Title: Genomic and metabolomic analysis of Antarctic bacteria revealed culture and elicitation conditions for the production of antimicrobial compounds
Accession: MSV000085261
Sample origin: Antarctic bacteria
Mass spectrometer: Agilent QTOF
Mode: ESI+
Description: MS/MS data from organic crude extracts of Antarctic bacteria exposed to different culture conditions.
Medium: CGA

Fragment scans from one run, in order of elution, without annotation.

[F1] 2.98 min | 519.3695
60-100%:
57.070
25-60%:
156.019 250.061
5-25%:
77.037 148.117 174.034 251.060
0-5%:
58.071 91.054 95.047 105.067 127.050 134.097 147.115 215.019 232.049 252.073 289.092

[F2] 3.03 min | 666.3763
60-100%:
479.198 480.214
25-60%:
388.166 402.167 481.216
5-25%:
167.069 168.077 209.102 251.154 403.173 404.173 465.187 466.204 467.196 478.199 482.221 493.183 493.202

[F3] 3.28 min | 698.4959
60-100%:
105.069
5-25%:
55.051 57.070 69.033 77.038 81.069 83.048 93.068 103.053 106.073 111.042
0-5%:
57.033 69.069 71.048 71.084 87.107 119.048 173.065

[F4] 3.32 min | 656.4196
60-100%:
57.070 387.112
25-60%:
293.070
5-25%:
132.086 294.072 349.128 388.117 443.166
0-5%:
58.073 77.037 91.053 95.048 233.029 311.078 350.124 384.178 389.113 444.170
